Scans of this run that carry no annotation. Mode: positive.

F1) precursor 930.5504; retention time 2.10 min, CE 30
m/z 136.0620, Int. 100
m/z 268.1041, Int. 24

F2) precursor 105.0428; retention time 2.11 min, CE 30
m/z 59.9470, Int. 86
m/z 61.0848, Int. 100
m/z 72.0614, Int. 84
m/z 73.9744, Int. 92

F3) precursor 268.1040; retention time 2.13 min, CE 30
m/z 136.0620, Int. 100
m/z 268.1040, Int. 3

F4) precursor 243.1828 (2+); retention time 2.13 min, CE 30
m/z 62.0608, Int. 18
m/z 81.0705, Int. 6
m/z 102.0918, Int. 100
m/z 123.1171, Int. 38
m/z 128.1071, Int. 4
m/z 243.1829, Int. 28
m/z 302.1962, Int. 65
m/z 303.1995, Int. 6
m/z 424.3055, Int. 12

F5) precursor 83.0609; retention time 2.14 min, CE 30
m/z 56.0502, Int. 3
m/z 83.0610, Int. 100

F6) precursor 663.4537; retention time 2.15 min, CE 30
m/z 383.1408, Int. 8
m/z 439.2036, Int. 42
m/z 495.2663, Int. 100
m/z 551.3289, Int. 14

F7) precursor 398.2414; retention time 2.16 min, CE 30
m/z 398.2418, Int. 100
m/z 398.4354, Int. 3

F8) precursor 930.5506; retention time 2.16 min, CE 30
m/z 136.0620, Int. 100
m/z 268.1041, Int. 24

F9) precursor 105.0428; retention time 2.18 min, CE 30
m/z 53.7029, Int. 60
m/z 57.6858, Int. 75
m/z 61.0849, Int. 100
m/z 83.3310, Int. 63
m/z 85.8362, Int. 61
m/z 93.7478, Int. 61

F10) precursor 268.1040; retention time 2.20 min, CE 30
m/z 136.0620, Int. 100

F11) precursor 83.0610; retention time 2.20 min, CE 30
m/z 56.0502, Int. 3
m/z 83.0611, Int. 100

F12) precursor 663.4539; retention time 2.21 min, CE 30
m/z 383.1407, Int. 8
m/z 439.2034, Int. 43
m/z 495.2661, Int. 100
m/z 551.3287, Int. 15

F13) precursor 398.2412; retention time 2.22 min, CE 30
m/z 398.2417, Int. 100
m/z 398.4354, Int. 2

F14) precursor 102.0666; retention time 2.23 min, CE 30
m/z 58.0658, Int. 85
m/z 59.0737, Int. 100
m/z 63.0292, Int. 27

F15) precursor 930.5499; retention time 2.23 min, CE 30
m/z 136.0619, Int. 100
m/z 268.1040, Int. 24

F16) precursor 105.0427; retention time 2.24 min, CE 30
m/z 59.0047, Int. 100
m/z 61.0848, Int. 95
m/z 64.0665, Int. 100
m/z 74.9687, Int. 84
m/z 94.1060, Int. 87

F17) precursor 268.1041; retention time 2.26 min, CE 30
m/z 136.0620, Int. 100

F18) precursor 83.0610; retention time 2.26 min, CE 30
m/z 56.0502, Int. 3
m/z 83.0611, Int. 100

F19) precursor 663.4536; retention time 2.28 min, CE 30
m/z 383.1407, Int. 8
m/z 439.2035, Int. 43
m/z 495.2662, Int. 100
m/z 551.3288, Int. 14

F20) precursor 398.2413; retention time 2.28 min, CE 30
m/z 398.2418, Int. 100
m/z 398.4351, Int. 1

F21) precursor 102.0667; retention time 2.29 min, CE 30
m/z 58.0659, Int. 59
m/z 59.0737, Int. 100

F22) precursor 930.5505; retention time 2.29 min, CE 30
m/z 136.0620, Int. 100
m/z 268.1041, Int. 24

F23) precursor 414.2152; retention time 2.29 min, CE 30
m/z 350.1770, Int. 1
m/z 414.2154, Int. 100

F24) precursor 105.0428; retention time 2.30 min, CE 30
m/z 52.0327, Int. 63
m/z 60.0815, Int. 94
m/z 61.0849, Int. 100
m/z 81.0425, Int. 54

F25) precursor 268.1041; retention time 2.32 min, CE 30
m/z 136.0621, Int. 100
m/z 268.1042, Int. 3

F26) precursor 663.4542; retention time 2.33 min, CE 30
m/z 383.1408, Int. 8
m/z 439.2036, Int. 41
m/z 495.2663, Int. 100
m/z 551.3289, Int. 14

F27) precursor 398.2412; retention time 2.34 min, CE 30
m/z 398.2418, Int. 100

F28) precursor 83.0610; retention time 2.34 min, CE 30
m/z 56.0503, Int. 3
m/z 83.0611, Int. 100

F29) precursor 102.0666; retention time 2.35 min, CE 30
m/z 58.0658, Int. 64
m/z 59.0737, Int. 100
m/z 60.0815, Int. 38
m/z 62.9642, Int. 32

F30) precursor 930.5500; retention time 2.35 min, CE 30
m/z 136.0620, Int. 100
m/z 268.1041, Int. 23

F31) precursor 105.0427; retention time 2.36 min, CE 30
m/z 85.8966, Int. 100
m/z 100.8809, Int. 74

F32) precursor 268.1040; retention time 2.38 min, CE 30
m/z 136.0620, Int. 100
m/z 268.1041, Int. 3

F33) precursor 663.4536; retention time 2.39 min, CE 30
m/z 383.1407, Int. 8
m/z 439.2034, Int. 43
m/z 495.2661, Int. 100
m/z 551.3286, Int. 14

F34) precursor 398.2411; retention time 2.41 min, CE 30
m/z 398.2416, Int. 100

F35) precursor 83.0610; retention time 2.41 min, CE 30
m/z 56.0502, Int. 3
m/z 83.0610, Int. 100

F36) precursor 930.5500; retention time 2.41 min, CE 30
m/z 136.0621, Int. 100
m/z 268.1042, Int. 24

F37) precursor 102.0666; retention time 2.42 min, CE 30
m/z 54.0099, Int. 16
m/z 57.0454, Int. 19
m/z 58.0659, Int. 92
m/z 59.0737, Int. 100

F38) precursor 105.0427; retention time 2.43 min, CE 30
m/z 90.1169, Int. 100

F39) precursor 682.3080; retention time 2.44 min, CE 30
m/z 136.0620, Int. 100
m/z 268.1041, Int. 21

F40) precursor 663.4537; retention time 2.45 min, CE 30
m/z 383.1406, Int. 8
m/z 439.2033, Int. 43
m/z 495.2660, Int. 100
m/z 551.3286, Int. 14

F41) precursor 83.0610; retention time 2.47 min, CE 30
m/z 56.0502, Int. 3
m/z 83.0611, Int. 100

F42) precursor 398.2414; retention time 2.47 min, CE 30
m/z 398.2419, Int. 100

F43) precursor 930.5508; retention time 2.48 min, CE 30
m/z 136.0620, Int. 100
m/z 268.1041, Int. 25

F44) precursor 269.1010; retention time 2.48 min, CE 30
m/z 136.0620, Int. 100
m/z 137.0591, Int. 34
m/z 137.0653, Int. 94

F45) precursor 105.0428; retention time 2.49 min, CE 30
m/z 52.9950, Int. 62
m/z 61.0849, Int. 100
m/z 82.9240, Int. 63

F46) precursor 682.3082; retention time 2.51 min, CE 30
m/z 136.0620, Int. 100
m/z 268.1042, Int. 22

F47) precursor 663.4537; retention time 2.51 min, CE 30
m/z 57.0706, Int. 3
m/z 383.1408, Int. 9
m/z 439.2036, Int. 43
m/z 495.2662, Int. 100
m/z 551.3287, Int. 14

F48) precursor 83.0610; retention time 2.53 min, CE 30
m/z 56.0502, Int. 3
m/z 83.0611, Int. 100

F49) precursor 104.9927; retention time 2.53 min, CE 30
m/z 57.4245, Int. 68
m/z 61.0848, Int. 100
m/z 62.2830, Int. 82
m/z 67.5550, Int. 71
m/z 74.5857, Int. 76
m/z 82.7687, Int. 78

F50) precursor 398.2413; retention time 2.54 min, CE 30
m/z 398.2418, Int. 100

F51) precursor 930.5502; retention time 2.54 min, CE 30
m/z 136.0620, Int. 100
m/z 268.1042, Int. 23

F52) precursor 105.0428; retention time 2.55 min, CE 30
m/z 50.9207, Int. 99
m/z 64.9723, Int. 100

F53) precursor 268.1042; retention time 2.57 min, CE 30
m/z 136.0620, Int. 100

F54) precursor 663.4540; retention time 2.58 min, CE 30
m/z 383.1408, Int. 8
m/z 439.2036, Int. 43
m/z 495.2663, Int. 100
m/z 551.3287, Int. 15

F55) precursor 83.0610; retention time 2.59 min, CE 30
m/z 56.0502, Int. 3
m/z 83.0611, Int. 100

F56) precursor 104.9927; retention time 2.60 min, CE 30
m/z 51.9497, Int. 100
m/z 69.0035, Int. 97
m/z 90.9807, Int. 85

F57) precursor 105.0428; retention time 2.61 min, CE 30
m/z 51.0734, Int. 100
m/z 56.9971, Int. 83
m/z 59.9256, Int. 78
m/z 60.0814, Int. 86
m/z 73.0913, Int. 87

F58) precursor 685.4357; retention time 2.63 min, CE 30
m/z 670.4136, Int. 1
m/z 685.4363, Int. 100

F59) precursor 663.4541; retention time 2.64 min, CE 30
m/z 57.0707, Int. 3
m/z 383.1409, Int. 9
m/z 439.2036, Int. 43
m/z 495.2663, Int. 100
m/z 551.3289, Int. 14

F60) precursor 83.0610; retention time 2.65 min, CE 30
m/z 56.0502, Int. 3
m/z 83.0611, Int. 100

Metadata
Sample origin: Mus musculus
Acquired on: Thermo Q Exactive HF-X Orbitrap
Genotype: hepatic Pptc7 knockout
Extract: acetonitrile/methanol/water 4/4/2
Material: Liver
Method: HILIC positive mode
Treatment: fasting 18 h
Project: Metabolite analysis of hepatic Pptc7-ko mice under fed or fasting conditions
